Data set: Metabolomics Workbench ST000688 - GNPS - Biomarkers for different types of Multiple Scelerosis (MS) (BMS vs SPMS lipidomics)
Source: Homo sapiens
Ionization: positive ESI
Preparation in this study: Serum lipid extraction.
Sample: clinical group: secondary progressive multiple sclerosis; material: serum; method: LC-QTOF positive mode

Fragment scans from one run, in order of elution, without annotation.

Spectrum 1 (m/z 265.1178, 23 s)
149.022 100
100.917 96
166.949 93
207.014 62
114.892 38
184.097 32
98.920 30
152.021 24
191.039 18
122.963 16
112.896 15
191.054 15
122.074 9
204.969 9
191.047 9
151.078 8
116.891 7
182.966 6
205.080 3

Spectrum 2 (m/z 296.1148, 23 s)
114.893 100
116.891 71
149.022 16
96.922 14
138.937 14
112.897 12
238.877 10
98.919 6
136.939 5
198.099 5
236.884 4
214.834 4
184.019 4
214.867 4

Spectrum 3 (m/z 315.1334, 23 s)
150.976 100
114.893 27
315.133 17
116.890 12
255.113 10
275.068 10
274.933 9
297.123 8
136.939 8
227.118 7
184.099 5
112.895 5
287.139 5
233.054 5
232.815 5
269.132 4
254.857 4
135.005 4
233.073 4
151.982 3

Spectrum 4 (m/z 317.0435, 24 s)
136.940 100
218.943 35
234.917 17

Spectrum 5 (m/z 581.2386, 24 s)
482.925 100
318.918 97
136.939 54
300.947 48
138.937 47
302.944 47
218.942 46
220.941 46
316.920 42
400.922 33
480.927 32
498.899 27
236.915 26
581.242 23
416.893 16
398.924 13
234.917 10
382.948 9
384.947 9
483.928 9
317.921 7
276.901 6

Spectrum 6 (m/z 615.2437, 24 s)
615.243 100
307.013 77
292.873 71
597.231 61
286.971 60
136.939 59
516.836 53
450.979 46
218.942 40
318.917 40
316.922 40
294.872 36
112.896 35
517.839 35
320.916 31
300.945 31
234.916 30
334.893 29
487.001 26
309.015 25
516.873 25
517.001 25

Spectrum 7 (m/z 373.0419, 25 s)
291.040 100
373.043 24
290.906 17
275.066 7

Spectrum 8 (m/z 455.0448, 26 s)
291.039 100
455.046 54
290.905 19
373.044 17
136.940 7
275.067 7
176.874 3
307.015 3

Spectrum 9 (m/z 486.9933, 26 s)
307.013 100
486.994 23
389.016 14
136.940 4
404.991 4
291.040 3

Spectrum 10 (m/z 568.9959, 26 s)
307.013 100
471.020 36
568.999 26
486.993 15
389.015 14
291.039 7
404.990 6
136.939 5

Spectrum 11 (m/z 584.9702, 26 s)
307.013 100
486.993 60
584.969 32
389.017 15
404.992 12
502.968 5
136.940 3

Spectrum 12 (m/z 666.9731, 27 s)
307.014 100
666.974 60
486.993 51
568.999 18
389.016 17
471.018 17
404.990 12
502.969 7
316.921 5
136.940 5
234.917 4
218.943 4
291.040 4

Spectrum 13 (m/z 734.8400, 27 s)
734.843 100
292.877 75
554.860 61
456.885 43
636.862 37
309.013 29
307.014 27
473.022 24
538.889 23
300.947 23
472.856 22
316.921 20
276.902 18
637.022 16
136.940 13
112.896 13
471.021 13
570.835 13
653.006 12
578.908 12
480.929 12
488.990 12

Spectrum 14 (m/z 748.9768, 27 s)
748.976 100
307.014 78
650.999 65
471.018 38
486.993 38
568.995 21
389.017 18
666.972 10
553.023 7
316.920 7
404.989 6
291.040 5
584.966 4
218.943 4
136.938 4
496.904 3
455.044 3
300.947 3

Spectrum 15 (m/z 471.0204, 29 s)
307.013 100
471.018 32
291.039 12
389.016 8
136.941 5
291.074 4
373.042 3
274.911 3

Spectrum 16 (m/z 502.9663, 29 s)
307.013 100
404.989 32
502.970 21
322.886 4
405.142 3

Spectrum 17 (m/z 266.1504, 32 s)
266.152 100
149.024 20
150.027 19
121.066 13
206.084 6
137.096 3
225.056 2
164.106 2
93.069 1

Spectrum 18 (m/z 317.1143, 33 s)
317.114 100
136.940 37
218.943 12
196.953 5
234.919 5
256.964 4
235.052 4
85.029 4
299.139 3
258.180 3
284.113 3
225.099 2
299.208 2
160.902 2
241.097 2
197.086 1
263.239 1
214.961 1
196.914 1

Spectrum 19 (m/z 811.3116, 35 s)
425.135 100
414.215 14
811.308 12

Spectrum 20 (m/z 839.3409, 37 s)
453.167 100
464.367 42
463.363 33
425.135 23
839.342 9

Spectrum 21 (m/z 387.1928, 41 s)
331.132 100
387.194 67
175.016 51
275.069 16
231.078 8
227.047 4

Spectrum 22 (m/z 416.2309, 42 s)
119.086 100
120.089 60
135.080 4

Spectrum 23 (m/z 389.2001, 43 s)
389.198 100
333.135 70
332.134 22
175.014 17
177.020 13
176.019 13
277.072 9
276.071 4
233.080 4
331.129 3
231.080 3
345.019 3
371.260 3
332.081 2

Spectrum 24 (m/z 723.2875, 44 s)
337.104 100
723.287 31
409.175 25
337.201 3
337.234 3

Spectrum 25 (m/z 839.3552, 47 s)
453.166 100
425.148 37
839.350 20

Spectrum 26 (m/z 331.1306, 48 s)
331.130 100
175.015 60
275.064 8
313.173 7
314.146 7
98.987 6
150.024 6
231.077 5
252.991 5
149.061 5
267.196 5
249.185 4
133.102 4
91.057 4
296.232 4
314.241 3
285.189 3
149.021 3
281.215 3
270.174 3
157.004 3
71.056 3

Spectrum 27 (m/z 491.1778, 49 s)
409.174 100
392.255 43
491.180 37
308.198 19
388.197 15
374.245 13
431.353 9
473.364 9
474.267 7
455.348 5
332.135 5
100.113 5
345.242 5
474.281 4
267.049 4
379.161 4
331.124 3
435.232 3

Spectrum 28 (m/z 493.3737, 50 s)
493.374 100
102.128 32
451.163 26
374.242 12
476.305 11
331.129 9
433.150 7
392.257 5
387.191 5
377.096 5
395.102 5
394.263 3
266.154 3
364.176 3
88.113 3
475.378 3
410.176 2
351.128 2
420.242 2
275.069 2
313.132 2
308.195 2

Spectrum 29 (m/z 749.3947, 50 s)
363.206 100
749.391 48

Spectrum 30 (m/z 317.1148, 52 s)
317.116 100
256.965 16
282.253 8
274.974 5
299.139 4
300.262 4
196.953 4
98.976 3
250.191 3
268.203 2
282.219 2
300.228 2
264.241 2
235.173 1
196.974 1
121.101 1
196.918 1
257.005 1
299.254 1
257.137 1
285.218 1
214.955 1

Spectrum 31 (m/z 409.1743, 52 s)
409.175 100
392.255 18
308.198 6
374.243 5
207.113 1
224.139 1
391.320 1
331.264 1
349.275 1
392.345 1

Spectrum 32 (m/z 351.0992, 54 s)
351.098 100
277.086 10
291.190 8
193.065 7
305.247 4
290.935 4
268.997 3
333.222 3
186.994 3
319.185 3
291.223 3
333.238 3
233.059 2
334.256 2
221.095 2
310.235 2
104.991 2
333.184 2
333.247 2
207.169 2
269.150 2
133.028 2

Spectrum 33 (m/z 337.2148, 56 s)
337.213 100
216.946 50
59.062 43
277.002 17
277.177 14
319.225 9
142.094 4
96.924 3
263.196 3
235.170 3
123.112 2

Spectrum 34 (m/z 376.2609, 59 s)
376.259 100
302.184 17
256.965 15
359.246 8
209.126 6
275.176 5
341.268 5
314.265 4
274.977 4
327.255 3
293.184 3
280.239 2
267.197 2
262.975 2
292.216 2
113.059 2
163.146 1
358.248 1
57.071 1
230.160 1
59.062 1
163.076 1

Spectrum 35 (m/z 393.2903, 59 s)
376.260 100
393.293 33
302.185 6

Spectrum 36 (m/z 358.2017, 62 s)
358.201 100
341.091 86
256.964 59
313.141 48
149.022 29
205.087 26
274.973 23
341.268 19
91.054 12
309.241 11
214.952 10
193.119 7
291.232 5
341.306 5
323.223 5
309.206 5
298.945 5
281.213 5
98.974 4
297.994 4
88.111 4
257.966 3

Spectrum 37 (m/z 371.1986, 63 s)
59.062 100
371.198 51
268.264 41
175.015 32
315.137 32
129.054 25
147.063 16
259.192 13
111.046 9
231.079 7
311.156 6
289.152 6
279.217 6
259.072 6
241.178 6
311.195 5
293.179 5
85.027 4
57.071 3

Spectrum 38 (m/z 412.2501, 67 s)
100.113 100
412.247 92
377.301 46
359.295 39
349.310 31
371.164 11
371.210 11
359.313 10
83.090 8
377.316 7
325.289 7
102.127 4
91.049 4
91.057 4

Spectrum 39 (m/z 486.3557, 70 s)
486.355 100
88.112 94
415.358 13
433.367 11
399.263 6
451.380 6
199.072 4
100.112 4
469.358 4

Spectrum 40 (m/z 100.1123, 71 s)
55.057 100
83.088 54
100.113 52
58.033 5
58.069 4
53.038 4

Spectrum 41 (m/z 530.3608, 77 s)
530.360 100
88.113 27
389.268 22
520.340 15
317.268 11
299.259 8
281.246 7
471.246 6
387.199 5
343.209 5
263.234 4
184.073 3
497.206 3
499.766 3
479.193 3
331.131 2
93.069 2
457.225 2
245.226 2
155.142 2
513.422 1
495.416 1

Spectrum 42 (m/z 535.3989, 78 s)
535.395 100
339.250 28
475.296 7
419.233 3
414.956 3
307.109 3
517.384 3
363.174 3
500.373 2
256.966 1
219.137 1
476.250 1
251.047 1
476.206 1

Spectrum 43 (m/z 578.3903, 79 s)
520.340 100
184.072 20
578.392 12
502.328 7
104.107 5

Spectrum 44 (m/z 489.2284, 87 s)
489.229 100
105.070 40
331.132 20
387.196 14
119.049 9
383.150 8
429.196 6
369.168 6
293.101 6
429.248 6
429.148 5
249.110 5
303.230 5
321.247 5
471.389 5
209.131 4
387.168 4
301.218 4
447.215 4
229.081 4
209.118 4
471.338 4

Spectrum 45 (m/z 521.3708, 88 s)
184.073 100
503.333 44
185.076 28
104.108 22
125.000 6
105.111 6
86.097 4
519.672 4
503.408 3
338.278 3

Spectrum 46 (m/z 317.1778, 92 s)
317.179 100
256.965 34
274.974 10
196.950 5
214.952 5
98.977 5
254.201 3
300.216 3
261.117 3
154.930 3
196.918 2
299.278 2
292.983 2
287.128 2
172.938 2
257.123 2
180.952 2
299.134 2
295.199 2
258.255 2
227.120 2
219.066 2

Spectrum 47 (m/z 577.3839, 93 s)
577.383 100
519.326 28
460.252 11
459.245 4
518.319 3
559.465 3
314.278 2
559.362 2
518.292 2
474.198 2
463.377 2
184.076 1
456.188 1
543.912 1
391.357 1
559.401 1
547.287 1
146.983 1
517.386 1
299.192 1
431.320 1

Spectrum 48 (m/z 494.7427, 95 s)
375.177 100
435.186 89
374.935 67
184.073 59
477.392 44
375.197 33
229.000 31
477.324 29
416.357 27
398.356 27
71.095 26
459.393 24
281.163 17
124.998 15
492.365 15
476.412 15
441.376 14
293.181 12
104.109 10
185.074 8
437.206 7
431.383 7

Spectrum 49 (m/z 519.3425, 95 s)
460.252 100
459.248 17
314.277 12
104.107 10
146.981 9
313.274 3

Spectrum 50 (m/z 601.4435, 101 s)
601.445 100
519.326 32
104.108 14
460.252 13
438.207 7
105.111 4
541.305 4
459.249 3
437.205 3
518.321 3
184.074 3
584.448 1
262.082 1
106.113 1

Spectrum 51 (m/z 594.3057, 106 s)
594.309 100
535.280 12
534.287 11
478.262 9
184.073 7
104.107 7
475.213 4
431.187 4
419.188 3
449.196 2
162.946 2
389.305 1
437.197 1
236.983 1
146.982 1
411.289 1
518.323 1
296.057 1
559.466 1
295.195 1

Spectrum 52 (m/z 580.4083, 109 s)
522.356 100
580.406 23
184.073 15
504.346 7
302.144 4
104.106 3

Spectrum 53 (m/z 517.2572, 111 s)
517.259 100
119.085 58
499.378 17
133.064 14
458.297 13
397.199 10
459.246 9
328.292 7
397.165 6
105.069 5
417.299 5
515.701 4
383.185 3

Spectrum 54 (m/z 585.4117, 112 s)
585.410 100
361.232 50
567.403 6
299.137 4
525.316 2
532.451 2
298.126 2

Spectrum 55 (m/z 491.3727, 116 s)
491.371 100
211.129 11
239.160 8
431.350 5
435.169 5
303.227 4
379.166 4
435.229 3
403.358 2
323.105 2
473.364 2
229.001 2
275.197 2
445.396 1
459.306 1
267.042 1
474.354 1
413.337 1
456.363 1
183.040 1
473.384 1
117.010 1

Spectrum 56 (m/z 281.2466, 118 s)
151.028 100
150.026 86
149.023 71
281.247 20
207.093 15
161.130 5
155.109 5
100.982 4
122.032 4
121.030 4
158.996 4
151.069 4
123.116 3
57.071 3
98.974 3

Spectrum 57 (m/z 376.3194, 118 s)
376.317 100
256.965 21
274.979 12
335.173 3
316.904 3
302.186 2
257.965 2
214.956 2
150.028 1
88.115 1
327.252 1

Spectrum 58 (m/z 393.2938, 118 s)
393.298 100
376.259 48
149.026 6
150.026 4
375.252 3
334.174 3
302.192 3
320.300 2
375.327 2

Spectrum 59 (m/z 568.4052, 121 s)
510.356 100
184.072 13
568.408 13
492.344 7
509.269 6

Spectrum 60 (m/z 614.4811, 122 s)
532.338 100
473.264 44
451.219 29
104.107 17
554.318 16
597.457 11
415.252 8
133.085 4
